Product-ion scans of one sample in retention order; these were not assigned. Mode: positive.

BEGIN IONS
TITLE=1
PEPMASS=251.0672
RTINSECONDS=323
251.067 999
134.061 5
END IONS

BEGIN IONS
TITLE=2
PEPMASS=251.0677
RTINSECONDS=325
251.068 999
END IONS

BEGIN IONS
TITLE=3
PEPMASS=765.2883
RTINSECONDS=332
537.209 999
538.212 269
648.242 122
251.070 98
648.747 88
229.086 73
578.236 38
649.234 31
539.214 31
269.081 31
493.221 25
230.088 23
END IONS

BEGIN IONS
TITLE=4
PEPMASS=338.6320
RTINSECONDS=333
337.105 999
176.021 478
158.011 314
134.997 294
265.090 290
98.974 279
140.000 246
234.091 214
95.047 169
181.030 169
116.985 143
214.072 123
221.029 108
244.080 103
153.004 101
261.078 98
236.070 96
237.088 96
175.068 91
252.101 89
247.081 86
185.104 84
217.059 83
243.104 79
261.103 79
326.155 76
199.039 73
225.086 71
END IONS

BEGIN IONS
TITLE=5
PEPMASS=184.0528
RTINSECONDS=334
170.040 999
161.034 433
152.032 210
179.047 196
159.969 172
133.040 148
182.050 94
155.083 86
173.043 78
178.044 73
184.050 62
131.051 50
158.032 45
133.973 42
172.034 38
173.210 37
162.086 36
163.837 36
165.023 34
154.077 33
165.066 33
143.961 32
145.063 32
127.054 30
END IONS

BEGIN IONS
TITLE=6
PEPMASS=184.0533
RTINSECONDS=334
170.042 999
179.047 452
161.034 346
159.969 179
152.032 172
155.085 141
182.052 132
175.041 128
116.062 101
141.074 90
157.063 86
169.993 86
160.925 77
182.085 75
181.125 64
163.115 62
141.036 60
166.052 60
116.970 57
153.072 55
174.977 55
177.981 55
133.041 53
120.967 51
142.984 51
152.061 51
162.008 51
175.008 51
END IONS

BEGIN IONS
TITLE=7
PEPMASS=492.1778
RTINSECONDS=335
264.099 999
282.108 196
251.068 192
265.103 166
269.078 62
283.114 57
305.126 33
252.065 31
490.233 28
261.113 25
384.135 21
END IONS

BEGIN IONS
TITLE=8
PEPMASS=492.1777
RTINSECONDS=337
264.100 999
489.223 536
490.226 222
282.110 196
251.067 163
265.102 154
401.248 59
269.079 54
286.070 51
445.236 50
252.071 35
402.254 35
305.121 34
229.087 33
266.071 25
END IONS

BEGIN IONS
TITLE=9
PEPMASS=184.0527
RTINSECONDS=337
170.042 999
161.036 618
152.030 518
182.046 437
105.033 379
179.047 368
133.044 235
173.044 119
109.099 116
106.038 113
168.058 113
172.092 106
139.053 99
171.191 99
161.016 95
141.065 89
160.014 89
154.027 85
170.073 85
155.087 82
159.969 78
171.040 78
END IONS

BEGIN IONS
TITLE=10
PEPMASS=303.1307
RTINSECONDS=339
287.079 999
258.077 634
240.110 493
286.074 347
270.073 328
269.072 301
201.168 283
218.111 274
249.113 260
271.086 242
272.329 242
262.104 219
288.094 214
259.073 201
301.123 201
272.061 192
259.097 187
267.154 187
301.074 187
261.122 183
281.161 178
252.121 169
88.027 164
185.054 160
205.049 160
229.045 160
95.085 151
290.230 151
END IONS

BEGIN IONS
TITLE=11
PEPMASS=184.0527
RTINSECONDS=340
170.040 999
161.033 459
179.045 425
182.051 382
105.031 187
141.954 184
152.033 179
159.969 172
155.089 95
155.036 90
162.992 82
171.044 82
181.971 82
107.972 79
153.068 79
172.969 79
174.063 77
127.053 74
84.959 72
152.199 72
157.977 72
172.017 72
177.962 72
129.069 69
158.072 69
173.045 67
115.054 61
115.981 61
END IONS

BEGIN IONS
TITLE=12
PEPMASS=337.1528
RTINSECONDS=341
337.154 999
335.140 39
219.070 28
244.103 28
292.029 25
165.020 23
274.975 22
174.059 21
185.092 21
314.659 21
229.088 21
264.063 20
145.102 19
217.076 19
204.090 19
335.112 19
249.116 18
304.946 17
316.093 17
200.067 17
238.081 17
275.064 17
288.128 17
203.028 16
291.078 16
309.272 16
315.077 16
133.038 16
END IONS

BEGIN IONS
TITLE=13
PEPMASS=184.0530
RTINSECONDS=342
170.040 999
161.035 729
179.048 442
182.046 306
159.963 203
131.975 153
170.014 114
153.021 97
133.044 95
165.028 92
173.212 92
143.998 81
152.005 75
162.037 75
129.065 72
133.978 72
155.086 72
172.035 72
142.046 70
156.974 70
97.971 64
172.968 64
117.982 58
141.077 58
141.954 56
152.032 56
162.006 56
177.975 56
END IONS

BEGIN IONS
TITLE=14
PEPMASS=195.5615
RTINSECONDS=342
170.043 999
193.056 625
161.036 563
179.047 219
182.050 188
171.045 156
143.023 119
133.039 112
169.067 108
184.047 105
155.084 80
171.009 68
191.057 65
172.040 56
183.100 52
169.862 51
184.176 51
183.050 48
127.042 45
150.031 45
134.024 44
147.022 44
193.095 44
129.022 40
152.026 40
173.042 40
180.043 37
192.964 37
END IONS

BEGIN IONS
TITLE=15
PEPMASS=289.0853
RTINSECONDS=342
275.076 999
266.071 824
257.065 334
229.084 333
251.068 196
267.069 104
273.062 92
213.052 89
230.102 89
248.065 73
175.040 70
278.081 70
277.073 67
155.085 66
211.076 61
269.081 56
201.055 46
214.066 46
187.040 43
285.042 40
212.092 39
227.077 38
179.049 36
194.032 36
90.978 34
227.213 34
258.063 34
266.257 34
END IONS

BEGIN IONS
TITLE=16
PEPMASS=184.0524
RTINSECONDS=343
170.042 999
161.036 565
179.043 292
128.064 205
141.957 125
177.976 123
105.033 113
97.966 106
163.007 106
151.985 94
143.029 92
131.970 89
156.024 89
170.156 84
129.071 82
180.044 82
170.219 80
171.034 77
155.091 75
176.214 72
173.044 65
114.043 63
182.049 63
184.053 63
142.985 60
98.976 51
158.154 51
133.044 48
END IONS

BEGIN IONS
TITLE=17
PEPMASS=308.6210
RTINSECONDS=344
234.091 999
243.095 808
105.033 599
240.104 493
274.097 425
305.083 302
146.047 289
265.084 277
252.101 272
229.097 262
194.103 194
193.052 176
217.063 176
247.119 176
213.063 156
208.086 154
95.015 146
280.062 141
191.092 138
212.084 136
245.045 131
170.112 126
207.081 126
228.089 126
277.114 126
209.095 123
155.038 121
171.078 116
END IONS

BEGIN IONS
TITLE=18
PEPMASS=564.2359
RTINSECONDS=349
306.147 999
281.078 299
307.150 184
196.112 131
299.089 92
259.097 89
324.156 65
432.184 61
181.088 60
282.082 50
266.153 47
420.150 31
432.684 30
351.075 27
284.163 27
300.109 21
304.154 21
END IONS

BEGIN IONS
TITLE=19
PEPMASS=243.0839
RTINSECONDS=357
175.037 999
189.054 686
227.075 427
131.971 368
229.083 309
176.042 281
213.053 254
128.059 223
215.160 209
191.191 191
199.081 186
154.991 168
226.088 168
228.069 159
200.105 127
227.165 127
135.970 123
187.038 123
223.077 123
232.074 123
133.972 118
171.045 118
227.019 118
115.053 114
217.091 114
226.116 114
230.937 114
236.145 114
END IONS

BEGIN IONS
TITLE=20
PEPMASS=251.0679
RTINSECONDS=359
251.071 999
218.070 100
232.932 100
235.012 77
219.170 75
221.922 69
180.079 66
207.151 66
209.950 62
221.132 58
230.926 55
241.058 55
201.166 51
247.980 49
235.080 44
229.082 42
249.176 40
223.092 31
146.998 29
221.073 27
END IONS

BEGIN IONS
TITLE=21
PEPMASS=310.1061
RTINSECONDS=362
310.106 999
266.070 156
275.074 74
281.067 56
256.062 56
295.083 50
280.061 40
297.083 38
294.084 35
296.092 35
303.051 35
292.098 35
279.079 32
278.254 31
288.085 29
244.056 28
267.029 28
183.076 27
257.059 27
251.072 27
282.123 25
228.040 23
288.027 22
212.162 21
252.071 21
193.018 20
259.100 20
268.079 20
END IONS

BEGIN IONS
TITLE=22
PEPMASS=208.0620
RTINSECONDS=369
176.042 999
185.047 764
194.053 511
167.037 143
208.062 101
205.054 92
148.019 85
198.072 65
158.037 64
175.024 64
155.036 62
176.202 60
152.013 58
204.068 57
184.055 53
193.217 53
125.979 50
158.973 48
143.996 46
171.078 44
128.061 41
181.056 41
203.037 41
146.058 37
184.962 37
194.008 37
159.046 35
162.005 35
END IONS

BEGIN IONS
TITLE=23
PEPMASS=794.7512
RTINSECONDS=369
281.079 999
539.167 365
299.088 292
282.082 129
540.170 91
536.158 87
536.661 65
300.092 37
416.117 33
296.079 24
322.107 23
END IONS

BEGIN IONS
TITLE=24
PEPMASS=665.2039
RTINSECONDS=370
287.074 999
536.166 578
536.658 527
398.098 379
416.120 371
400.109 343
425.131 312
537.177 304
259.096 293
555.173 273
407.124 242
418.108 242
413.076 215
376.083 203
410.117 199
229.085 191
305.096 176
262.125 172
404.207 172
640.181 172
340.115 168
393.079 164
134.947 160
210.094 156
341.065 152
509.504 144
539.150 144
337.115 140
END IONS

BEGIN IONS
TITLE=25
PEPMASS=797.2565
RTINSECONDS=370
281.078 999
299.088 304
539.169 234
540.171 128
282.080 125
270.075 73
326.142 67
300.095 47
554.674 31
322.103 30
283.081 26
555.181 25
541.173 25
281.016 25
END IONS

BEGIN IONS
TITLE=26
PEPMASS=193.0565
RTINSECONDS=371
170.041 999
179.047 648
161.037 401
193.056 305
152.029 263
128.063 213
174.021 163
179.025 155
130.040 138
161.010 125
163.137 125
167.141 117
134.033 109
189.024 109
133.025 100
135.040 100
142.050 100
183.030 100
188.965 100
107.083 96
133.064 88
183.943 88
187.961 67
END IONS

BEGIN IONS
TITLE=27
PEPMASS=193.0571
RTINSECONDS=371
170.040 999
161.038 310
193.060 284
185.062 235
179.041 201
164.989 144
161.199 125
152.056 121
184.035 121
184.055 121
162.065 114
129.070 106
133.062 106
135.039 102
183.049 102
169.010 95
105.067 91
110.073 91
97.972 83
150.011 79
170.960 79
99.982 68
152.947 68
165.067 64
164.030 57
END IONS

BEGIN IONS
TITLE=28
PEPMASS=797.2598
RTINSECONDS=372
281.081 999
539.171 271
282.079 189
299.086 176
565.242 132
540.172 120
326.135 107
270.073 78
283.086 65
251.073 61
566.243 58
252.075 41
555.180 40
562.186 39
229.081 36
554.669 36
785.237 35
536.202 33
682.100 30
389.859 28
201.110 27
312.111 27
100.099 26
349.057 26
519.801 26
271.074 26
435.989 26
541.186 26
END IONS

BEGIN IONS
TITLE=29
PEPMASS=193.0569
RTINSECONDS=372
170.040 999
161.037 467
193.056 163
179.043 142
89.062 97
159.045 97
135.047 87
86.084 84
184.047 84
190.071 82
134.012 76
157.067 74
175.123 74
155.024 71
170.984 71
124.037 69
168.925 69
191.052 69
182.080 66
152.032 55
129.073 53
164.213 53
115.052 47
155.956 47
142.978 40
END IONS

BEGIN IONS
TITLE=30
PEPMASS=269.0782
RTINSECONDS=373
170.056 999
227.095 868
198.037 847
267.023 847
269.078 782
235.087 738
165.069 717
255.053 717
258.191 673
224.150 651
254.092 651
215.022 630
171.045 608
180.793 608
241.066 608
266.070 586
202.953 543
121.031 500
214.915 500
250.120 500
257.061 500
214.082 456
236.083 456
227.054 434
210.139 413
240.976 391
229.079 369
250.152 326
END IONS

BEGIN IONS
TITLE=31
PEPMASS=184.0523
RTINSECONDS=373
170.040 999
152.027 455
161.037 449
182.053 408
180.044 343
101.992 337
178.989 325
155.085 260
162.004 195
142.040 183
163.030 165
170.089 165
133.039 148
142.984 148
173.050 148
174.954 148
168.058 142
177.975 142
179.044 142
141.949 136
156.967 130
184.051 124
128.059 118
159.970 118
172.960 118
127.883 112
131.976 112
175.972 106
END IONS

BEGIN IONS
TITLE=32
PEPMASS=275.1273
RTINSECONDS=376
204.040 999
275.125 571
219.067 458
176.047 415
202.123 332
258.185 287
229.084 148
188.108 130
234.951 111
266.097 100
158.010 89
187.041 89
257.964 82
132.080 80
170.040 76
131.046 74
273.119 74
203.128 72
227.142 72
266.070 70
134.937 65
175.038 63
175.087 61
176.018 61
198.930 59
203.035 59
256.054 56
189.054 54
END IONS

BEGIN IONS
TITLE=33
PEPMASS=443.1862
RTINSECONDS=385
199.112 999
203.071 259
184.088 157
157.065 140
245.082 129
175.040 107
170.073 98
171.078 89
158.069 85
200.115 81
129.068 70
204.073 62
185.092 55
171.118 45
187.038 38
145.065 37
243.104 35
227.070 34
399.133 34
128.058 31
131.047 29
443.180 29
176.038 28
189.058 27
313.016 26
166.076 25
441.170 25
233.096 24
END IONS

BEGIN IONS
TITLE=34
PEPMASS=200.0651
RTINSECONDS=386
177.051 999
171.080 613
185.053 288
186.055 215
141.067 202
198.053 144
184.109 132
155.087 123
134.989 120
195.054 120
189.055 116
176.974 110
170.038 107
182.055 104
197.041 104
155.059 101
174.982 101
183.089 101
184.085 101
159.079 95
176.038 95
144.014 92
168.059 92
169.064 92
184.057 92
131.052 89
152.061 86
172.081 86
END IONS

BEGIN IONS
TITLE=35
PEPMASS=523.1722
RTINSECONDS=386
281.077 999
265.083 435
299.089 257
282.080 171
283.094 92
287.084 78
266.087 70
289.091 62
399.135 52
243.105 44
401.131 42
322.108 41
408.116 40
300.087 39
392.128 38
225.088 34
281.024 31
233.084 30
284.086 30
193.087 29
228.074 27
504.674 26
237.108 24
290.070 24
399.099 24
280.084 24
274.066 23
266.154 21
END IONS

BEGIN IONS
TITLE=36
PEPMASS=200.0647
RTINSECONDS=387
177.050 999
186.054 708
200.064 635
191.058 557
176.980 373
158.002 328
171.082 237
189.055 201
168.041 180
146.959 172
184.051 168
173.038 164
146.929 151
169.037 151
177.143 147
154.043 139
170.021 139
176.040 131
194.050 131
198.058 131
146.055 127
179.109 123
159.030 119
160.029 119
140.059 115
181.982 111
196.973 106
107.967 102
END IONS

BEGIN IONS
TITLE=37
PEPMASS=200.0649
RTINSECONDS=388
177.047 999
200.067 650
186.053 389
194.993 222
189.058 135
168.049 117
146.032 115
122.130 105
172.063 97
140.065 90
171.078 87
150.028 85
170.071 85
196.050 82
153.034 80
155.038 77
191.067 77
146.103 72
176.969 72
135.121 70
171.022 70
155.087 67
165.068 67
128.951 65
153.022 65
181.060 65
131.027 62
183.083 62
END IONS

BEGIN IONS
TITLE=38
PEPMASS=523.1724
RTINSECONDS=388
281.078 999
299.091 320
265.084 283
282.081 220
283.092 109
282.147 62
300.092 53
520.208 51
521.208 46
392.132 45
289.093 45
281.032 42
280.092 40
243.099 39
266.086 37
280.132 34
229.085 33
507.489 31
322.115 30
284.096 29
283.151 28
505.169 28
306.103 26
280.988 25
400.128 25
266.059 23
273.080 23
324.119 23
END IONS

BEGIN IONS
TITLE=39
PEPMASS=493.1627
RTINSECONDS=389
251.067 999
265.085 848
184.072 557
269.079 458
283.094 228
245.080 224
284.095 222
267.097 204
266.087 161
252.076 142
231.100 116
490.230 97
161.062 84
490.170 78
383.443 77
235.127 75
239.868 75
407.671 75
378.124 73
270.078 71
281.082 71
292.087 71
243.106 67
417.139 67
281.151 65
391.191 65
396.048 63
111.076 62
END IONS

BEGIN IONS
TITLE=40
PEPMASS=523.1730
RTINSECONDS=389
281.079 999
265.084 435
299.093 279
281.043 115
507.497 105
243.102 101
267.089 87
282.077 87
261.122 66
266.088 65
177.166 61
282.148 59
298.115 59
507.232 59
300.090 55
280.132 51
166.090 47
190.062 47
418.153 47
503.076 46
516.482 46
520.037 46
275.128 44
284.100 44
331.174 44
416.035 44
225.107 43
265.047 43
END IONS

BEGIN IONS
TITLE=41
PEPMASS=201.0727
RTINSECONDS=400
178.057 999
187.063 791
201.074 280
169.049 92
176.980 80
199.071 73
192.069 62
159.043 51
160.037 46
149.038 45
163.036 42
189.942 40
145.179 39
181.170 38
154.029 34
178.164 34
188.045 34
114.972 31
172.049 31
148.028 30
144.054 29
172.087 29
168.963 28
192.174 28
END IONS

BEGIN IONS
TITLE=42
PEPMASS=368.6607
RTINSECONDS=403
357.154 999
349.235 616
357.653 351
216.029 319
181.091 219
273.111 219
218.031 210
268.109 210
366.170 203
311.128 197
123.041 180
339.062 177
313.221 174
195.062 164
121.073 161
172.093 158
256.171 158
205.069 151
277.168 148
251.164 142
331.228 142
212.085 139
265.132 135
177.042 132
243.178 132
191.145 129
239.046 129
154.994 126
END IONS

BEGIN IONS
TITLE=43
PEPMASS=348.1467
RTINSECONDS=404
323.107 999
324.097 260
259.094 205
332.079 181
326.920 153
215.038 130
261.001 126
177.040 122
179.107 122
204.009 118
271.099 118
305.282 118
314.089 118
269.073 114
85.100 110
317.066 110
159.079 106
197.111 106
320.925 106
199.084 102
233.106 102
243.063 102
297.101 102
131.083 98
167.073 98
261.989 94
276.076 94
176.928 90
END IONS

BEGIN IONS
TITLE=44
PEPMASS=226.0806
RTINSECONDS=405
212.069 999
203.064 659
175.038 570
213.061 480
214.059 455
131.051 417
167.085 310
159.044 293
145.064 247
147.038 179
158.073 174
215.077 174
198.074 170
201.054 170
213.006 166
185.053 162
201.090 162
171.035 149
174.969 149
187.041 149
168.054 145
211.074 145
202.007 140
156.088 136
200.040 136
205.053 132
184.235 128
96.971 119
END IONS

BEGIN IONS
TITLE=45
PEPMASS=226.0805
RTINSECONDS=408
203.063 999
212.068 892
175.039 459
213.054 307
159.044 292
214.061 289
201.056 278
131.048 274
189.051 248
183.020 218
145.064 207
215.068 204
173.060 189
165.063 166
97.966 163
175.858 155
211.069 155
168.068 133
130.984 130
169.061 130
202.041 122
199.084 118
184.030 111
187.040 111
135.045 107
223.057 107
106.033 104
221.072 104
END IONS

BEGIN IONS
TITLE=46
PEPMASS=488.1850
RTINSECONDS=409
488.186 999
341.121 392
350.129 271
259.097 136
359.135 123
257.153 96
428.854 96
369.094 86
332.113 80
326.100 71
387.101 71
342.116 70
342.140 69
201.169 67
273.069 63
313.142 60
229.081 57
486.182 57
368.881 51
271.111 50
428.168 50
184.084 49
245.077 49
332.047 47
205.060 46
226.964 46
245.113 46
337.068 46
END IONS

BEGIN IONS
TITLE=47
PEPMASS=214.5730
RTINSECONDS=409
203.065 999
212.068 384
179.047 288
161.036 233
193.051 144
175.034 122
213.058 122
191.043 111
179.073 108
84.959 101
141.127 94
202.107 80
165.068 71
169.060 68
170.072 68
176.022 68
125.984 66
167.080 59
188.036 59
195.052 59
116.997 57
171.084 52
200.995 52
END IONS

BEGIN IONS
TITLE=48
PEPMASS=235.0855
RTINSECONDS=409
212.070 999
203.067 610
226.085 187
221.080 109
224.080 101
182.042 96
229.993 57
175.038 51
203.042 50
229.084 46
172.018 44
194.108 44
125.001 43
151.041 43
214.810 43
141.091 40
203.009 40
147.036 38
212.017 38
229.934 36
171.079 35
194.160 35
198.018 35
214.777 35
221.043 35
193.054 34
105.069 32
154.016 32
END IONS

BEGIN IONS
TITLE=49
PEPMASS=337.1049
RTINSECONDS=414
337.103 999
335.125 738
306.094 89
195.051 82
229.096 78
308.093 74
190.154 72
98.977 68
297.825 66
315.102 66
324.716 66
204.089 64
249.045 64
312.867 64
141.016 62
321.906 58
326.241 58
335.186 58
194.994 56
239.077 56
298.119 56
307.078 56
139.151 54
289.134 54
110.020 51
177.043 51
182.098 51
331.924 51
END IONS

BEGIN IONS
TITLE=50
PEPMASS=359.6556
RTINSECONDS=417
218.070 999
195.055 901
177.043 578
200.059 312
159.033 294
241.086 258
265.090 198
141.022 193
234.089 140
243.098 128
213.062 125
236.069 113
316.125 113
223.074 112
229.104 101
235.083 96
307.127 88
357.226 84
313.144 82
135.045 78
183.120 78
256.105 76
95.047 75
257.090 75
357.194 75
97.100 71
209.100 70
285.120 70
END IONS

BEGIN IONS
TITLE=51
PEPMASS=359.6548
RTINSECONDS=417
195.053 999
218.069 756
177.043 539
159.034 294
200.060 209
234.092 184
135.045 145
265.093 138
241.087 132
95.049 122
223.077 114
357.223 114
141.022 112
229.095 107
219.071 92
97.098 83
182.049 74
294.129 68
195.119 65
213.066 63
235.086 63
194.081 62
316.127 59
225.088 58
353.174 58
161.057 57
279.175 57
337.138 56
END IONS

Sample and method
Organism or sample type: Citrus sinensis
Instrument: maXis 4G
Preparation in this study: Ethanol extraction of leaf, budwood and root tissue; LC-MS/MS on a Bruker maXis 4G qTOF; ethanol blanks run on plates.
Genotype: rootstock Swingle
Strain: Valencia scion
Disease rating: 3.5
Extract: ethanol
Setting: orchard grove
Material: Roots
Dataset: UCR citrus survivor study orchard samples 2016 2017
